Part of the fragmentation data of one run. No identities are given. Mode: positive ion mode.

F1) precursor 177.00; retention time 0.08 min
strong (>30%): 149.053
medium (5-30%): 144.095 121.034 107.897 60.049 117.091 134.091 61.093
weak (<5%): 131.091 130.091

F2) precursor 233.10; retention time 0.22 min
strong (>30%): 84.966 172.963
medium (5-30%): 214.986 214.203 200.093
weak (<5%): 217.247 120.062 172.124 201.041 203.139 196.967 202.157 174.102 216.147

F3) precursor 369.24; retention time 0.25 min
strong (>30%): 239.042 350.135 222.021 351.140
medium (5-30%): 324.225 337.209 336.359 241.187 309.301 257.115 183.145 227.225 308.212 317.092

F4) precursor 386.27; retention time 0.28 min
strong (>30%): 272.968 324.309 287.071
medium (5-30%): 297.279 353.147 295.309 294.263 293.356 274.085 367.310 355.383 368.254 288.128 325.350

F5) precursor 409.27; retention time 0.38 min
strong (>30%): 377.250 391.305
medium (5-30%): 390.424 349.324 335.253 392.293 365.218 351.353 376.336 378.319 389.897 306.298 333.178 334.256

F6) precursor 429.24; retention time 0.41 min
strong (>30%): 397.319 411.340 396.333 317.245 268.162 301.177 302.196 227.133 369.373 387.255 228.095 412.314
medium (5-30%): 267.226 410.376

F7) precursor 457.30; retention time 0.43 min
strong (>30%): 424.434 425.350 439.385 413.175 438.415
medium (5-30%): 315.233 397.270 345.190 412.374 440.449 344.221 426.225 355.230
weak (<5%): 381.182

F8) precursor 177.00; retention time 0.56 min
strong (>30%): 133.972 131.947 148.992
medium (5-30%): 60.093 117.057 131.044 144.087 133.094 130.143 121.040
weak (<5%): 63.043 135.135 147.044

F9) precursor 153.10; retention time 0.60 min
strong (>30%): 76.084 77.021 136.018
medium (5-30%): 72.018 135.071 82.097 120.013
weak (<5%): 121.119 109.960 84.099

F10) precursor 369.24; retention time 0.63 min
strong (>30%): 239.011 350.020 221.951 351.055
medium (5-30%): 257.059 241.210 352.073 310.005 324.388 336.286 183.096 310.964 142.909 223.281

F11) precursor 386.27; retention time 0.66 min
strong (>30%): 272.955 287.193 324.335 297.222 295.292
medium (5-30%): 368.101 353.181 355.204 274.091 325.393 293.251 367.249 327.104 288.161

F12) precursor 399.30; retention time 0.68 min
strong (>30%): 250.050 309.276 298.072
medium (5-30%): 310.300 367.293 301.198 321.357
weak (<5%): 296.322 381.178 341.191 264.169 295.285 287.214 382.077

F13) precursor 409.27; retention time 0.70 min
strong (>30%): 377.278 390.169 391.296 349.175
medium (5-30%): 376.339 392.211 351.262 297.077 256.967 364.220 306.284 363.221 365.343 168.982

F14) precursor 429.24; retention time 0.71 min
strong (>30%): 397.300 411.225 317.128 396.268 384.092 370.275 368.947 352.773 410.267 301.234 316.129 371.140 267.186 339.358

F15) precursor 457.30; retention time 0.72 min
strong (>30%): 381.023 425.346 424.351 439.356 399.202 413.189 438.334 412.221
medium (5-30%): 345.146 440.277 344.164 426.367 397.284 382.154

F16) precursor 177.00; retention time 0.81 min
strong (>30%): 132.035 133.943
medium (5-30%): 117.054 60.036 131.078 149.039
weak (<5%): 133.090 61.033 130.092

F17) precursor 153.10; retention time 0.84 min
strong (>30%): 108.871
medium (5-30%): 136.127 72.054
weak (<5%): 76.097 82.091

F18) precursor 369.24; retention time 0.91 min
strong (>30%): 222.038
medium (5-30%): 239.039 350.052 241.130 207.081 309.278 351.271
weak (<5%): 322.091 352.182

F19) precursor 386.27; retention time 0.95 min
strong (>30%): 273.052 287.167 222.096
medium (5-30%): 368.069 367.216 239.970 326.975 325.994 297.264 260.087 230.132 353.253 369.291 340.268

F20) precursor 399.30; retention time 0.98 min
strong (>30%): 250.048 309.252 298.078
medium (5-30%): 310.328 341.328 382.010 313.140 339.206 311.324 367.312 381.078 340.136
weak (<5%): 295.281 237.261

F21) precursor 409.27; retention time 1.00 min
strong (>30%): 377.369 390.194 391.214
medium (5-30%): 351.183 392.131 376.252 365.217 349.201 297.148 363.283 347.177 350.139 294.191 340.012

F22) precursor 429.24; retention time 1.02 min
strong (>30%): 369.266 352.851 370.720 317.144 397.229 352.010 412.277 227.010 396.441 411.266 228.238 369.970 269.326 191.100

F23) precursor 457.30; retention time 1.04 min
strong (>30%): 424.320 381.162 439.424 425.339 413.160 399.055 389.245
medium (5-30%): 315.262 440.457 397.403 426.364 412.359 355.231 438.325

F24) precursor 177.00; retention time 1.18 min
strong (>30%): 148.959
medium (5-30%): 107.995 144.046 98.059 117.074 60.055 131.099 133.011 121.066 116.081 119.022 135.174
weak (<5%): 107.112 144.964

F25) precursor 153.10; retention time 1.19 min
strong (>30%): 108.883
medium (5-30%): 94.876 76.091 135.058
weak (<5%): 136.087

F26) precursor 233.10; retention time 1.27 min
strong (>30%): 217.207 173.104 215.153 85.085 190.083 201.128 200.105 120.041
medium (5-30%): 164.935 151.001 202.193 214.142 96.912 157.085

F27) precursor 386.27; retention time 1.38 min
strong (>30%): 273.008 324.301 287.176
medium (5-30%): 353.269 297.353 355.316 367.282 294.300 325.359
weak (<5%): 342.232 274.074 288.217 170.990 199.058

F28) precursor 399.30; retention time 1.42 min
strong (>30%): 309.289
medium (5-30%): 250.109 310.367 367.334 298.183 381.247 301.224 355.235
weak (<5%): 366.272 299.110 296.347 341.265 287.263 311.360

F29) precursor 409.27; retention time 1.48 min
strong (>30%): 377.265
medium (5-30%): 391.196 376.217 390.151 365.126 392.223 378.247 351.216 306.329 347.302 169.064 349.243 366.364 289.232

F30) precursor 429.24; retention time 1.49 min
strong (>30%): 411.216 397.258 371.080 384.007 228.092 352.075 352.844 396.379 410.356 369.407 398.298 412.204 301.232 370.149

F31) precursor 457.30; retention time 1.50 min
strong (>30%): 425.326 424.323 380.983 413.213 439.274 440.282 397.274
medium (5-30%): 438.372 399.061 412.283 389.175 398.191 355.226 331.226

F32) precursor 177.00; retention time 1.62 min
strong (>30%): 148.958 134.013
medium (5-30%): 144.065 60.051 117.090 131.089 98.069 116.088 133.026 135.089 61.086 145.093
weak (<5%): 63.036 132.034

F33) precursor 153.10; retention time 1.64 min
strong (>30%): 108.871
medium (5-30%): 94.875 76.027 77.081 135.055 136.081

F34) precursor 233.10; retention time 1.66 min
strong (>30%): 217.156 215.113 190.072 164.923 214.170
medium (5-30%): 173.096 189.083 200.178 120.042 218.199 157.135 201.133 202.149 188.178

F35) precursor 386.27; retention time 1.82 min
strong (>30%): 272.978 287.093 324.331
medium (5-30%): 353.257 297.360 325.392 367.266 355.281 288.186 199.134 354.329 274.136 349.304 368.370

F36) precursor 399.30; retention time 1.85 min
strong (>30%): 309.284
medium (5-30%): 250.093 310.294 367.288 298.164 322.893 355.116 311.388 340.676 381.321
weak (<5%): 366.269 301.279 380.425 299.213

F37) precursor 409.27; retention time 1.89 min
strong (>30%): 377.352 391.288
medium (5-30%): 376.246 365.226 378.264 250.201 349.255 390.254 392.320 348.287 347.333 366.314 351.112 281.336

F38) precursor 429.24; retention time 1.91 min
strong (>30%): 352.894 397.344 370.929 411.340 396.224
medium (5-30%): 301.247 268.168 384.712 369.234 317.258 354.192 227.094 228.156 267.237

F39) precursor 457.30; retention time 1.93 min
strong (>30%): 381.032 424.288 425.229 413.133 439.326 412.249 399.196 438.356
medium (5-30%): 397.349 398.324 315.241 426.262 389.161 345.220

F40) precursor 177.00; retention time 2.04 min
strong (>30%): 133.945 148.963 132.048 144.049
medium (5-30%): 131.072 133.045 117.030 121.140 145.061 61.085 63.034 135.129
weak (<5%): 116.096 98.077

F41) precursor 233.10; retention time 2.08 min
strong (>30%): 173.015 84.943
medium (5-30%): 215.058 214.111
weak (<5%): 173.958

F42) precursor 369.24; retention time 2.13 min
strong (>30%): 239.048 350.053 222.073 351.040 256.959 324.230 352.158 337.254 183.099
medium (5-30%): 241.169 336.275 227.096 223.114 309.294

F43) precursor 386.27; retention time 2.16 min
strong (>30%): 273.038 287.213 297.346
medium (5-30%): 353.292 325.330 288.204 274.036 368.211 367.238 369.180 354.213 355.342 327.087 171.053

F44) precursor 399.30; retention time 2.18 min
strong (>30%): 309.264 250.076 298.080
medium (5-30%): 310.284 367.191 322.851 381.240 355.060 311.372 301.210
weak (<5%): 341.165 299.154 366.207 264.139

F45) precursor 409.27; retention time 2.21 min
strong (>30%): 377.221 391.288
medium (5-30%): 376.338 392.107 349.304 390.056 365.333 378.195 351.322 281.166 295.163 250.229 348.252 341.269

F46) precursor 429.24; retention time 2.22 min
strong (>30%): 397.296 396.271 353.032 411.294 228.136 227.147 301.230 268.213 410.399 317.126 369.314 370.228 339.394 371.088

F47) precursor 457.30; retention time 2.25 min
strong (>30%): 424.322 425.297 381.258 439.317 413.177 399.079 412.263 438.364
medium (5-30%): 397.334 315.221 398.179 355.267 345.241 426.342

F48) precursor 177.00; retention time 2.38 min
strong (>30%): 148.956
medium (5-30%): 108.002 144.089 98.088 117.101 131.129 121.130 60.039 133.021
weak (<5%): 116.097 135.112

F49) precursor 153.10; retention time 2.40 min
strong (>30%): 108.874
medium (5-30%): 77.018 76.001 94.867 134.998
weak (<5%): 136.108

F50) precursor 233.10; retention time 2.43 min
strong (>30%): 217.254 215.164 190.061 164.979
medium (5-30%): 201.059 120.042 200.225 189.013 151.118 157.155 214.225 172.119 174.866 174.082

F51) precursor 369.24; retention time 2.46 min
strong (>30%): 337.249 183.107 301.285 336.315
medium (5-30%): 223.179 351.271 241.229 309.315 169.137 227.229 239.049 271.045 308.227
weak (<5%): 352.273

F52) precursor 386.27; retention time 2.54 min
strong (>30%): 273.011 287.191
medium (5-30%): 222.099 353.269 368.126 367.086 297.277 326.098 327.029 239.964 295.271 274.093
weak (<5%): 325.247 288.134

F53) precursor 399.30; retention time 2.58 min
strong (>30%): 309.270 250.064 298.041
medium (5-30%): 310.367 367.185 355.190 322.979
weak (<5%): 296.368 381.265 301.179 366.267 136.060 286.274 380.397

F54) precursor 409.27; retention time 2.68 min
strong (>30%): 377.255 391.257
medium (5-30%): 390.195 376.303 392.179 351.209 378.223 365.203 349.135 306.265 364.088 321.178
weak (<5%): 334.220 393.004

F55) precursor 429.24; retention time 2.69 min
strong (>30%): 352.705 397.094 370.954 411.290
medium (5-30%): 339.347 268.021 353.230 368.906 410.269 301.262 317.153 396.157 384.048 370.239

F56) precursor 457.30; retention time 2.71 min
strong (>30%): 424.301 425.197 413.163 380.964 439.351 399.176 412.254 426.322 397.349
medium (5-30%): 438.288 355.263 440.470 315.170 395.272

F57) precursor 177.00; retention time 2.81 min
strong (>30%): 149.085
medium (5-30%): 134.041 117.056 144.095 131.108 108.011 60.049 121.130
weak (<5%): 132.084 147.087 116.081 130.136

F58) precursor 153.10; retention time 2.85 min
strong (>30%): 135.968 108.881
medium (5-30%): 135.058 94.969 77.075
weak (<5%): 134.167

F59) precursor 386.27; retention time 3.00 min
strong (>30%): 272.985 324.343 287.140
medium (5-30%): 353.322 355.307 367.348 288.242 274.107
weak (<5%): 369.318 327.302 283.201 354.265 311.169 368.287

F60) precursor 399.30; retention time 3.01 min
strong (>30%): 309.245
medium (5-30%): 250.043 310.265 367.190 298.095 355.094 299.212 301.226 340.863
weak (<5%): 322.962 381.242 287.223 366.219 267.160

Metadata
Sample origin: Mus musculus
Acquired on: LTQ FT
Material: spinal cord tissue section
Project: mouse embryo tissue section nanoDESI data dependent collection
Repository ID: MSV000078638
